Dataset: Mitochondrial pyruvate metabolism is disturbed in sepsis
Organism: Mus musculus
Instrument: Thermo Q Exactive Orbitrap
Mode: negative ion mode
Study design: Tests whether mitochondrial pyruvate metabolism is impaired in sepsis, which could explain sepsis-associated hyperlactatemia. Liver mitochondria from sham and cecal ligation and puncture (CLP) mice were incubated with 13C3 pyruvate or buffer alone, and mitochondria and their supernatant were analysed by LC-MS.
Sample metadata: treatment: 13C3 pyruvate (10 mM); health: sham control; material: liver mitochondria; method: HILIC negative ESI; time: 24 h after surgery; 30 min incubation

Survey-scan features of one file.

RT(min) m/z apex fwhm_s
31.56 658.576 1.0e6 19
31.56 327.271 5.7e5 15
31.57 457.363 2.5e6 53
31.58 337.284 1.7e6 25
31.59 469.363 1.9e6 16
31.60 326.268 2.7e6 18
31.60 283.237 6.1e5 14
31.60 416.309 6.0e5 17
31.61 267.231 5.9e6 14
31.61 414.312 1.8e6 18
31.62 424.341 1.3e6 17
31.62 99.009 7.3e5 5
31.62 470.367 6.1e5 14
31.62 430.363 4.9e5 14
31.63 279.225 7.6e5 5
31.63 91.060 6.8e5 30
31.64 379.339 1.5e6 15
31.64 578.489 5.4e5 26
31.67 481.400 9.0e5 15
31.68 378.335 5.4e6 15
31.68 354.310 5.1e5 16
31.68 655.420 4.7e5 10
31.69 440.364 1.1e6 16
31.69 459.378 9.2e5 16
31.70 602.345 1.1e6 39
31.70 458.366 6.7e5 53
31.70 437.289 4.5e5 11
31.71 256.235 1.0e7 2
31.71 455.384 6.5e6 13
31.72 413.289 1.9e6 12
31.72 414.332 7.3e5 13
31.74 330.250 4.3e6 14
31.74 695.310 2.9e6 11
31.74 257.238 2.2e6 2
31.76 661.522 5.8e5 15
31.78 431.339 6.5e5 18
31.79 100.926 6.6e5 180
31.79 447.342 4.6e5 13
31.80 626.345 1.2e6 31
31.80 255.272 7.3e5 7
31.80 394.350 5.6e5 21
31.81 255.239 4.5e6 3
31.81 634.576 2.5e6 11
31.81 702.595 8.8e5 16
31.81 389.244 7.1e5 13
31.81 117.925 5.5e5 101
31.81 435.334 4.8e5 11
31.81 365.223 4.7e5 15
31.82 315.252 3.2e6 14
31.82 256.228 1.5e6 15
31.82 651.603 1.4e6 7
31.82 288.229 8.5e5 14
31.82 212.070 6.3e5 33
31.82 305.237 5.3e5 4
31.82 585.488 5.1e5 10
31.83 795.515 5.8e6 24
31.83 355.294 4.1e6 13
31.83 365.234 2.2e6 15
31.83 891.526 9.1e5 7
31.83 653.582 8.6e5 12
31.83 609.509 6.9e5 7
31.83 611.536 6.7e5 12
31.83 393.293 5.3e5 19
31.84 301.236 2.2e6 14
31.84 355.155 7.3e5 13
31.84 774.562 6.1e5 16
31.84 822.561 4.8e5 15
31.84 780.570 4.7e5 13
31.85 587.507 9.6e6 15
31.85 561.488 4.3e6 12
31.85 637.522 1.7e6 14
31.85 351.218 1.3e6 15
31.85 291.208 1.2e6 13
31.85 433.319 1.0e6 18
31.85 269.247 8.0e5 21
31.85 114.934 6.5e5 92
31.85 798.562 5.9e5 9
31.85 212.069 5.4e5 45
31.85 659.546 5.4e5 12
31.85 254.048 5.2e5 14
31.86 601.522 3.4e6 16
31.86 337.234 2.2e6 17
31.86 414.357 1.4e6 14
31.86 533.454 9.7e5 14
31.86 611.503 6.6e5 9
31.87 796.518 2.6e6 26
31.87 445.318 7.7e5 11
31.87 311.167 5.9e5 34
31.87 743.484 4.7e5 34
31.88 255.189 1.1e6 11
31.88 255.216 8.3e5 13
31.88 258.239 6.3e5 16
31.88 779.568 6.0e5 14
31.88 808.510 5.9e5 24
31.88 343.220 4.7e5 13
31.89 255.239 6.0e6 7
31.89 381.257 1.7e6 72
31.89 102.932 6.0e5 67
31.89 471.379 4.6e5 26
31.90 311.294 2.0e6 29
31.90 256.229 1.5e6 9
31.90 341.223 1.2e6 12
31.90 869.529 1.1e6 26
31.90 255.275 8.2e5 13
31.90 316.255 6.6e5 14
31.90 258.242 6.5e5 14
31.90 253.216 4.8e5 16
31.90 530.372 4.7e5 15
31.91 116.921 6.3e6 102
31.91 367.242 5.2e6 81
31.91 369.239 1.9e6 41
31.91 638.525 8.7e5 11
31.91 383.254 7.3e5 38
31.91 882.517 5.0e5 27
31.91 254.679 4.6e5 10
31.92 701.592 1.9e6 15
31.92 651.538 7.6e5 14
31.92 255.340 7.6e5 14
31.92 327.288 7.4e5 13
31.93 602.525 1.4e6 15
31.93 719.463 4.6e5 42
31.93 481.329 1.8e6 42
31.93 132.942 8.5e5 153
31.93 797.521 6.8e5 19
31.93 601.410 4.9e5 12
31.94 455.420 1.2e6 13
31.94 417.283 6.1e5 9
31.95 156.012 3.4e6 634
31.95 486.390 7.6e5 22
31.95 255.250 6.3e5 15
31.96 213.074 7.0e5 48
31.96 561.304 6.8e5 37
31.96 339.324 4.7e5 37
31.97 440.348 4.8e5 12
31.98 881.513 9.5e5 25
31.98 293.247 7.3e5 11
31.98 328.283 5.5e5 15
31.98 255.252 5.1e5 6
31.98 338.237 4.7e5 18
31.99 255.239 3.4e6 13
31.99 425.336 1.6e6 17
31.99 439.316 1.5e6 15
31.99 463.287 1.0e6 14
32.01 568.505 6.8e5 13
32.02 116.928 1.0e7 22
32.02 257.238 8.6e6 7
32.02 417.323 5.3e5 16
32.03 255.242 1.4e6 8
32.04 332.268 9.2e5 14
32.05 99.009 7.8e5 25
32.06 326.268 1.5e6 13
32.07 331.265 4.5e6 141
32.07 481.400 1.2e6 15
32.07 381.346 1.0e6 17
32.09 441.368 1.2e6 15
32.10 99.009 7.7e5 13
32.10 653.514 7.0e5 84
32.11 578.346 1.9e6 54
32.11 673.393 8.4e5 73
32.11 473.358 7.6e5 15
32.11 558.401 6.1e5 14
32.12 537.488 4.7e6 7
32.12 765.551 1.2e6 28
32.13 427.353 5.8e5 30
32.13 338.323 8.9e5 15
32.13 282.242 5.9e5 4
32.14 627.538 2.0e6 13
32.14 317.223 1.9e6 14
32.14 499.329 1.5e6 17
32.14 559.307 1.3e6 43
32.14 327.252 1.1e6 15
32.14 579.349 6.7e5 45
32.14 805.584 5.1e5 14
32.15 563.504 1.1e7 11
32.15 363.249 1.2e6 15
32.15 391.250 1.1e6 15
32.15 483.326 7.1e5 42
32.15 341.267 5.7e5 15
32.15 419.318 5.0e5 255
32.15 482.333 4.9e5 17
32.16 613.522 5.3e6 14
32.16 532.384 4.9e5 18
32.17 764.548 2.3e6 27
32.17 727.607 1.2e6 14
32.17 282.242 6.8e5 6
32.17 377.234 6.6e5 14
32.17 585.485 5.7e5 11
32.18 283.262 2.9e6 23
32.18 355.262 9.9e5 13
32.18 70.314 8.1e5 14
32.18 501.326 5.4e5 17
32.19 281.240 3.4e6 14
32.19 440.373 5.9e5 14
32.19 539.369 4.8e5 18
32.20 337.320 3.4e6 15
32.20 281.259 8.0e5 10
32.21 523.374 1.4e6 24
32.22 332.269 8.5e5 7
32.22 397.342 5.9e5 17
32.23 147.030 5.8e5 39
